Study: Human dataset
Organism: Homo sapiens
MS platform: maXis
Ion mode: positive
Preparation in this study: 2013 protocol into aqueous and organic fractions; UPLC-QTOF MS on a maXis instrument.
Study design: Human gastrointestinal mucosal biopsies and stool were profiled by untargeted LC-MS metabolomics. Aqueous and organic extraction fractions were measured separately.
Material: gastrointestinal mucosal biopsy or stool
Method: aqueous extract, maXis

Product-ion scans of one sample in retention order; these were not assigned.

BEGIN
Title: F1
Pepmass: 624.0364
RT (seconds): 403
m/z	RA
393.973	31
415.973	22
455.989	24
475.996	30
477.993	49
540.009	116
558.019	38
622.034	1000
624.037	25
END

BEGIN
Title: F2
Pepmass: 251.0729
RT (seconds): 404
m/z	RA
121.004	89
121.028	107
130.010	83
139.014	66
149.023	1000
150.026	117
159.002	55
166.979	85
167.996	58
170.987	58
178.977	84
179.999	84
195.010	111
196.051	67
204.016	119
206.972	90
208.968	59
220.958	59
END

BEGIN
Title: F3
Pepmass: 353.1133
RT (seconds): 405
m/z	RA
93.988	44
102.993	46
111.998	45
121.004	63
130.009	92
139.014	54
149.023	150
167.996	184
177.001	249
181.014	39
186.007	440
195.012	1000
204.017	327
207.031	40
209.027	71
214.038	42
223.042	150
269.031	43
END

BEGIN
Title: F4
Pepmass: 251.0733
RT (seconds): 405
m/z	RA
121.026	186
130.008	86
149.022	1000
150.026	130
157.998	57
165.985	52
166.976	53
168.979	78
178.976	68
186.004	78
190.979	51
195.012	127
196.049	74
196.975	57
203.000	74
204.995	55
214.001	54
225.003	72
END

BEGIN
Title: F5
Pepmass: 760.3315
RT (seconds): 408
m/z	RA
110.070	212
120.078	182
129.100	253
136.074	149
159.088	120
183.148	65
201.122	67
205.096	62
209.100	90
237.129	135
240.128	76
538.244	1000
538.749	61
539.246	337
540.248	124
556.252	230
557.257	74
742.358	61
END

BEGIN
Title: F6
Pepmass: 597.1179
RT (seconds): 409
m/z	RA
189.023	81
207.030	79
233.012	139
251.018	83
269.029	149
270.033	89
281.046	492
282.052	129
299.057	1000
300.058	228
317.067	346
393.043	152
464.284	87
518.189	131
519.193	106
520.194	99
538.208	128
574.231	96
END

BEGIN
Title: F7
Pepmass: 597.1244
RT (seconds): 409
m/z	RA
207.035	99
225.045	93
233.012	97
243.053	71
251.022	86
269.034	142
270.041	72
281.050	493
282.054	145
287.044	78
299.060	1000
300.062	234
317.072	285
375.032	88
393.045	145
396.987	106
518.200	106
520.199	72
END

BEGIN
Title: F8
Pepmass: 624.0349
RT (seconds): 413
m/z	RA
393.971	35
455.988	23
475.995	34
477.990	52
540.008	118
558.018	45
622.032	1000
624.037	24
END

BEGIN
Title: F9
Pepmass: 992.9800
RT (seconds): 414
m/z	RA
120.081	389
129.101	517
159.092	1000
203.065	266
243.133	321
244.092	397
245.091	566
262.104	725
338.097	343
344.162	414
356.104	344
391.145	337
413.186	343
504.230	408
542.228	438
651.293	271
661.339	303
707.305	436
END

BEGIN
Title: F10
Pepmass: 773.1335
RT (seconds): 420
m/z	RA
110.071	485
120.080	881
129.100	1000
142.122	423
159.089	276
187.071	213
213.090	229
216.103	219
217.137	266
227.106	241
228.174	364
245.078	249
257.121	217
258.132	215
277.123	350
341.166	237
520.242	262
642.314	280
END

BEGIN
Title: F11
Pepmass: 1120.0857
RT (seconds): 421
m/z	RA
114.057	265
120.082	632
129.103	220
133.064	213
159.075	366
201.125	216
226.084	253
227.103	293
229.083	318
231.098	242
244.094	1000
245.102	221
246.108	366
319.201	256
357.143	738
357.177	265
470.228	328
486.223	222
END

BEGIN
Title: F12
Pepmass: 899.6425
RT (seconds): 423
m/z	RA
158.082	28
321.259	30
339.270	72
414.304	1000
415.307	242
416.309	37
432.314	238
433.317	66
450.325	40
END

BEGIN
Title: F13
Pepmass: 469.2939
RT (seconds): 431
m/z	RA
121.104	33
149.025	52
189.165	32
201.168	59
203.140	32
211.146	38
215.182	54
245.078	1000
246.080	268
247.086	40
321.256	33
339.265	95
397.271	84
414.298	257
415.303	93
426.267	40
452.249	57
454.291	125
END

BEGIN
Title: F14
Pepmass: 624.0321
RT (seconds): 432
m/z	RA
393.970	39
413.974	21
415.971	22
455.985	31
475.991	37
477.989	58
540.005	130
541.007	21
558.015	41
622.029	1000
624.033	24
END

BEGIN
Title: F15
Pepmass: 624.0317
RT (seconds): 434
m/z	RA
331.953	22
393.969	31
413.976	25
455.987	22
475.992	21
477.988	48
540.004	120
558.014	37
622.029	1000
624.034	25
END

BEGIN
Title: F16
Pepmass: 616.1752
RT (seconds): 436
m/z	RA
131.084	32
149.019	53
277.910	32
294.176	32
349.000	35
384.343	59
390.760	31
475.997	36
500.195	31
507.285	31
511.218	31
543.143	43
555.160	52
557.162	287
558.165	165
559.172	61
614.180	105
616.175	1000
END

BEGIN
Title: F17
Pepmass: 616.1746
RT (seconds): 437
m/z	RA
189.164	11
245.082	12
314.262	11
469.121	11
477.980	16
498.146	36
499.162	19
500.145	12
540.011	13
555.166	29
556.167	16
557.162	410
558.166	139
559.173	16
560.162	12
604.778	11
614.183	81
616.175	1000
END

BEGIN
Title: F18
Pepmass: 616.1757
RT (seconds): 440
m/z	RA
498.148	43
499.153	10
543.146	12
555.169	36
556.169	21
557.162	428
558.165	174
559.166	49
598.164	10
614.178	72
616.175	1000
END

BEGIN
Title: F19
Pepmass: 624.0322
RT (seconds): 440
m/z	RA
393.969	33
415.971	23
455.987	25
475.992	30
477.989	49
540.005	119
558.015	40
622.029	1000
624.034	31
END

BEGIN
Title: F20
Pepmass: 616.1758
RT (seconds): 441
m/z	RA
498.151	29
543.143	27
544.151	11
555.165	28
556.171	20
557.162	422
558.164	133
559.169	34
614.182	59
616.176	1000
END

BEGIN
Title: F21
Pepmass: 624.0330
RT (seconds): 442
m/z	RA
393.971	28
413.977	22
455.986	28
475.992	28
477.988	59
540.005	137
558.016	47
622.029	1000
624.033	23
END

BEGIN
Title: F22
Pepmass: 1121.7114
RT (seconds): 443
m/z	RA
120.081	669
129.102	533
136.076	624
183.148	606
204.133	496
242.148	350
244.093	439
286.119	412
313.185	372
314.115	584
315.128	671
326.170	1000
357.178	408
454.227	489
794.399	793
907.482	488
1020.568	522
1091.608	340
END

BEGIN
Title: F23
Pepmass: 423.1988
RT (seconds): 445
m/z	RA
132.078	68
133.066	84
136.004	69
139.889	69
161.972	73
205.996	66
211.943	78
211.983	66
226.049	69
227.081	107
238.820	76
264.002	78
270.965	72
295.193	87
298.818	68
303.876	74
304.837	68
423.198	1000
END

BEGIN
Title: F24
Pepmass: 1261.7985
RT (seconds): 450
m/z	RA
129.104	336
136.073	344
183.149	446
204.134	786
314.115	562
315.128	343
326.171	1000
454.230	684
525.267	359
631.339	418
638.343	353
741.314	516
794.400	628
795.405	446
907.484	303
1020.569	396
1091.605	374
1092.614	392
END

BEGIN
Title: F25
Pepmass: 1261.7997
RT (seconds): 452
m/z	RA
129.100	617
136.075	535
183.149	377
204.134	503
244.092	641
284.197	349
314.118	814
326.169	1000
454.228	418
631.336	333
741.316	333
794.395	438
795.405	345
907.482	522
1020.569	406
1021.578	381
1091.602	448
1092.617	436
END

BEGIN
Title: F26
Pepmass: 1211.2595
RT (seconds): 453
m/z	RA
120.081	393
136.076	232
185.128	201
258.107	298
272.171	302
284.068	421
302.079	1000
303.082	183
320.091	597
415.163	746
416.166	212
433.174	463
484.250	999
485.252	246
562.215	399
644.280	551
761.310	242
772.340	328
END

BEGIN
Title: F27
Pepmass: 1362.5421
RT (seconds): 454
m/z	RA
120.081	216
185.127	147
243.133	139
272.173	207
284.069	218
302.080	790
320.089	587
415.164	671
416.166	158
433.173	662
484.250	1000
485.251	330
562.216	394
587.259	168
644.281	477
761.311	299
772.338	210
773.341	135
END

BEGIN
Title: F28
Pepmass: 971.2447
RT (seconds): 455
m/z	RA
120.080	533
129.102	1000
130.105	394
143.081	517
143.116	554
169.096	509
200.104	864
200.139	561
241.083	444
258.141	430
271.141	732
358.169	387
652.004	387
652.332	596
652.673	423
738.374	427
856.458	399
913.469	399
END

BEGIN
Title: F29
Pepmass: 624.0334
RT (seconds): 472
m/z	RA
393.970	34
413.975	24
415.973	22
455.986	32
475.992	31
477.988	50
540.005	130
558.015	41
622.029	1000
624.032	23
END

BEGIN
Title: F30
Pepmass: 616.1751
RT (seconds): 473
m/z	RA
139.072	111
216.089	94
238.044	97
261.910	111
284.956	96
339.221	102
358.951	115
364.186	94
364.232	96
393.969	134
401.019	103
437.910	94
498.150	120
543.150	99
557.163	491
558.165	226
614.180	284
616.174	1000
END

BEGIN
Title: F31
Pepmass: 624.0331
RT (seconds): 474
m/z	RA
393.969	28
413.976	25
415.971	20
455.986	24
475.992	30
477.989	51
540.005	117
558.016	40
622.029	1000
624.033	20
END

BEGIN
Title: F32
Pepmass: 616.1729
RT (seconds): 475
m/z	RA
133.099	118
147.113	124
149.029	124
153.049	127
162.998	129
182.126	135
185.078	125
243.131	120
329.964	129
384.155	120
423.330	122
475.991	129
477.994	176
540.008	153
557.161	464
558.170	156
614.176	149
616.175	1000
END

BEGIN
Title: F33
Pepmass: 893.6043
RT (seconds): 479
m/z	RA
110.070	223
120.080	337
129.101	1000
132.079	212
136.074	289
144.076	234
159.092	492
183.112	212
201.123	263
213.087	276
217.130	223
227.084	232
235.107	243
242.148	298
258.142	239
372.171	214
497.979	219
622.025	280
END

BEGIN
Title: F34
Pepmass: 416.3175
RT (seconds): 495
m/z	RA
107.087	563
117.069	367
133.064	1000
144.103	458
147.119	476
157.103	332
175.148	367
184.073	358
201.164	563
213.163	397
227.177	437
229.193	332
240.160	384
299.285	323
323.268	943
324.276	327
339.253	594
342.283	476
END

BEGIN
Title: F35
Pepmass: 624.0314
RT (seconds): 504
m/z	RA
331.954	21
393.970	34
413.975	21
455.985	23
475.993	33
477.987	45
540.005	117
558.015	37
622.029	1000
624.031	22
END

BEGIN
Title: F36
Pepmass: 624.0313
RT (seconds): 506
m/z	RA
393.970	27
413.977	22
415.972	22
455.985	33
475.992	29
477.987	47
540.005	120
558.014	37
622.029	1000
624.033	23
END

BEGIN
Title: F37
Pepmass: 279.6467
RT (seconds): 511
m/z	RA
104.107	416
112.991	331
118.920	136
125.000	237
130.999	147
135.923	145
136.932	255
154.940	291
162.947	280
163.013	116
167.042	136
174.898	126
180.957	301
184.072	1000
185.078	135
192.957	133
198.967	133
210.965	141
END

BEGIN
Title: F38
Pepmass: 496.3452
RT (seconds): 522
m/z	RA
104.108	213
125.001	79
184.076	1000
185.078	64
258.111	31
313.276	52
478.333	46
496.345	197
END

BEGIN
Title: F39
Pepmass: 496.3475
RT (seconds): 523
m/z	RA
104.108	291
125.001	103
166.064	30
184.077	1000
185.078	79
258.112	34
313.276	72
478.332	57
496.345	197
END

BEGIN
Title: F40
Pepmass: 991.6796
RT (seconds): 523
m/z	RA
104.108	161
184.075	268
478.333	56
496.344	1000
497.346	272
498.348	28
991.679	117
END

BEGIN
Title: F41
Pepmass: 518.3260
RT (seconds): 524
m/z	RA
104.108	302
105.112	21
146.983	178
180.958	22
184.075	61
313.275	233
314.279	36
415.227	27
459.251	1000
460.254	184
461.259	46
478.330	33
518.324	115
END

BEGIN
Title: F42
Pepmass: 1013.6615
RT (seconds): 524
m/z	RA
104.107	300
105.109	24
119.058	27
129.108	26
183.145	29
184.076	53
185.091	27
459.251	469
460.255	114
478.339	24
496.341	141
497.348	24
518.324	1000
519.328	296
520.332	28
599.444	32
762.982	23
1013.660	94
END

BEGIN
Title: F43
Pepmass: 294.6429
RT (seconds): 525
m/z	RA
102.093	369
115.965	374
117.958	569
126.965	197
149.017	569
184.073	545
196.928	352
199.939	197
206.923	223
214.936	223
237.991	624
251.960	274
256.002	1000
257.004	193
258.004	319
269.001	188
273.011	270
282.015	182
END

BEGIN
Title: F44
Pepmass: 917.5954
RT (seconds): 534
m/z	RA
155.010	68
216.064	64
266.282	239
267.286	44
284.293	150
308.295	123
339.288	995
340.291	166
419.255	85
420.284	119
438.296	777
439.300	179
462.297	305
463.300	73
480.307	1000
481.309	344
482.309	80
482.359	60
END

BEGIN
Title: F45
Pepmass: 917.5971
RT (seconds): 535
m/z	RA
155.009	77
159.092	57
216.065	55
266.284	227
284.294	108
308.297	64
339.288	1000
340.290	320
364.258	60
419.254	89
420.282	92
421.298	58
438.297	521
439.298	151
462.297	330
463.303	64
480.308	624
481.310	212
END

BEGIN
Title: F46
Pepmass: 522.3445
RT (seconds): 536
m/z	RA
104.105	207
124.997	70
184.070	1000
185.072	65
258.104	29
339.281	43
504.334	42
522.343	198
END

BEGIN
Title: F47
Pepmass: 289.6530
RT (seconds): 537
m/z	RA
104.104	216
124.996	219
166.060	228
170.913	185
181.023	231
184.069	1000
196.923	296
197.930	178
199.932	273
206.920	192
214.935	235
223.994	194
237.987	410
240.095	261
256.007	237
259.003	235
260.002	230
261.001	196
END

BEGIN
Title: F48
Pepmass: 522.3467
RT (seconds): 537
m/z	RA
104.105	198
124.997	67
184.071	1000
185.072	55
258.104	30
339.282	41
504.332	39
522.345	171
END

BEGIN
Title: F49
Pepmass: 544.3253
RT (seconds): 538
m/z	RA
104.104	312
105.108	35
107.083	21
146.978	246
184.070	51
339.281	163
340.286	42
441.222	47
475.199	22
485.252	1000
486.257	236
487.256	78
504.266	27
504.333	64
544.324	147
END

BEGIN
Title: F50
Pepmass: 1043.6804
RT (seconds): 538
m/z	RA
104.105	227
120.078	39
184.069	255
185.074	44
504.334	83
522.344	1000
523.346	220
524.346	47
1043.682	86
END

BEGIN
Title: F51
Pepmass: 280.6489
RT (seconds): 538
m/z	RA
104.104	267
112.988	396
118.917	359
133.062	177
136.928	645
154.939	219
156.887	239
162.941	387
172.950	223
180.952	191
184.069	1000
184.933	157
192.950	227
198.961	444
210.962	289
216.973	263
228.975	251
240.022	161
END

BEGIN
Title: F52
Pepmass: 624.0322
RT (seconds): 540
m/z	RA
393.969	32
413.977	23
455.986	27
475.992	31
477.988	47
540.004	114
558.016	43
622.029	1000
624.032	23
END

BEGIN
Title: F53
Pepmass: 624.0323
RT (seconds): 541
m/z	RA
393.971	28
413.976	20
455.987	28
475.993	30
477.988	54
540.005	126
558.017	46
622.029	1000
END

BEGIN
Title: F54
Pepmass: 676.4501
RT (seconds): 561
m/z	RA
117.037	52
129.106	64
140.968	50
184.073	1000
185.076	129
208.123	54
248.075	55
277.052	49
323.004	52
337.160	50
344.916	51
373.205	52
514.658	54
554.460	53
555.462	59
580.377	61
600.464	53
676.455	100
END

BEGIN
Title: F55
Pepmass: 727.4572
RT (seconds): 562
m/z	RA
107.083	79
120.076	99
130.107	84
141.093	87
150.135	80
172.155	83
173.132	84
192.945	77
224.876	88
289.078	82
389.074	87
434.871	92
460.264	98
492.790	83
523.311	78
582.213	87
655.168	82
727.458	1000
END

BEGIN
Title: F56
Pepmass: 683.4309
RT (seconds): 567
m/z	RA
130.087	90
138.066	91
172.061	80
240.103	77
253.008	81
259.993	80
292.263	77
399.210	89
422.802	86
457.220	138
492.949	85
495.445	101
504.566	80
537.014	77
546.359	146
589.535	85
622.379	77
683.431	1000
END

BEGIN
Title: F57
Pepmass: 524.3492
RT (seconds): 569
m/z	RA
104.102	175
124.995	66
166.055	28
184.066	1000
185.069	59
258.098	31
341.290	71
506.340	39
524.350	149
END

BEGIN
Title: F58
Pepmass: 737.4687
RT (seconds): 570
m/z	RA
110.073	39
152.046	39
184.067	39
197.134	40
216.133	41
224.059	41
259.105	37
270.173	48
305.925	43
319.837	51
389.029	39
403.403	39
440.672	41
463.025	61
507.927	42
589.458	41
702.120	38
737.468	1000
END

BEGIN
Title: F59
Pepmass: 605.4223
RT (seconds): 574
m/z	RA
136.058	17
142.008	13
145.006	11
184.070	37
283.036	13
324.997	14
356.770	12
407.197	11
407.987	11
424.197	13
477.222	18
493.898	12
531.180	11
543.237	13
564.247	15
568.510	12
586.446	12
605.422	1000
END

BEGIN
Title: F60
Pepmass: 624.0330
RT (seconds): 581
m/z	RA
331.953	20
393.970	33
413.975	21
415.971	21
455.987	33
475.992	32
477.988	55
540.006	117
558.015	44
622.030	1000
END

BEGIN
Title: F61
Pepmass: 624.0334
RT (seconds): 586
m/z	RA
393.971	28
455.987	24
475.992	27
477.988	46
540.005	111
558.015	43
622.029	1000
624.033	21
END

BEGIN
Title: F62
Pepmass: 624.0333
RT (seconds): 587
m/z	RA
351.958	21
393.970	40
415.972	23
455.987	31
475.991	35
477.987	58
540.005	129
541.005	23
558.015	50
622.029	1000
624.034	23
END

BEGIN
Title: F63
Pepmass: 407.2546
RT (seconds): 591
m/z	RA
94.999	102
95.089	114
102.956	96
105.070	102
112.999	689
143.040	91
149.045	91
169.026	1000
170.031	120
171.028	134
185.072	97
210.071	89
216.882	94
237.045	99
280.118	89
288.171	94
340.218	89
355.068	102
END

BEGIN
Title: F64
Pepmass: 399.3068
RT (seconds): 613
m/z	RA
115.964	203
116.973	218
117.960	441
161.968	147
197.997	117
213.041	146
246.984	117
252.939	120
254.924	117
285.940	155
306.992	120
311.349	128
316.945	147
329.956	125
357.988	164
373.966	213
393.968	120
399.306	1000
END

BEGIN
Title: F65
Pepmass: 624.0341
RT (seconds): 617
m/z	RA
331.951	20
393.971	45
413.976	27
415.971	21
455.987	31
475.992	36
477.988	53
540.006	148
541.008	24
558.015	45
622.030	1000
624.030	34
END

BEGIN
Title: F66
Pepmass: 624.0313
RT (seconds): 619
m/z	RA
331.952	22
351.958	21
393.970	35
413.975	22
415.971	23
455.986	30
475.992	34
477.988	58
540.005	129
541.008	24
558.015	45
622.029	1000
624.033	22
END

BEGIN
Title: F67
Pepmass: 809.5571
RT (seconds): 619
m/z	RA
129.109	91
166.086	85
169.067	88
173.132	134
184.074	189
213.134	102
242.113	87
253.110	117
289.102	91
341.359	102
402.422	94
454.805	119
469.216	89
567.387	89
582.338	89
587.915	98
750.762	92
809.559	1000
END

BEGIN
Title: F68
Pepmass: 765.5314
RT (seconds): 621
m/z	RA
110.075	99
120.079	62
133.067	40
142.060	40
171.106	39
184.072	195
184.113	46
213.090	38
226.093	43
283.140	42
357.706	39
443.711	39
515.208	39
552.836	45
628.494	47
760.356	50
764.024	51
765.533	1000
END

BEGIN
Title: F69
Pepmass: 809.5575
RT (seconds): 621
m/z	RA
99.984	136
136.071	325
162.134	127
177.117	214
184.075	337
313.177	136
327.312	129
383.174	129
482.929	131
483.104	127
526.207	142
587.823	154
596.239	131
617.312	136
620.873	127
642.892	197
650.145	127
809.557	1000
END

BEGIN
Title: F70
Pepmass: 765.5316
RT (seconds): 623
m/z	RA
131.073	73
184.074	165
185.079	88
194.079	63
260.967	63
287.158	74
303.179	87
339.134	64
356.136	81
364.129	70
399.174	80
441.077	68
447.310	69
479.197	94
495.375	103
697.941	73
706.199	64
765.529	1000
END

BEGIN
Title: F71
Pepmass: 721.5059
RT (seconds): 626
m/z	RA
120.080	72
130.067	75
136.082	70
155.130	70
174.963	89
184.074	164
240.131	68
314.290	78
321.217	72
325.187	72
356.144	80
381.813	82
467.891	76
484.171	75
562.432	72
610.904	75
668.608	71
721.502	1000
END

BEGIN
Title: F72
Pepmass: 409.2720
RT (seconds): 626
m/z	RA
95.085	60
97.102	79
97.969	135
112.999	1000
113.976	133
126.016	55
141.955	181
149.131	60
153.057	88
159.948	74
159.969	95
161.043	71
169.025	843
170.030	84
184.025	60
187.038	58
189.991	69
226.040	62
END

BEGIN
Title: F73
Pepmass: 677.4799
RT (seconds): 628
m/z	RA
175.168	43
184.072	57
206.160	32
240.085	44
253.195	36
329.983	38
351.869	32
405.236	34
421.194	33
439.193	37
454.250	33
466.932	36
477.272	37
481.541	37
495.432	33
520.322	32
527.841	39
677.482	1000
END

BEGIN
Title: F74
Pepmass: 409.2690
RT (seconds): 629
m/z	RA
95.083	63
97.969	95
112.999	1000
127.985	73
128.974	74
141.957	161
142.010	100
150.132	127
160.025	73
169.026	945
170.027	67
196.091	78
211.127	69
221.112	65
282.128	73
293.018	66
337.226	66
407.341	73
END
